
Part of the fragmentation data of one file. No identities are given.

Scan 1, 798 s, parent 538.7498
# M/Z	rel. int.
288.8870	0.077
443.8019	0.019
538.7499	1.000
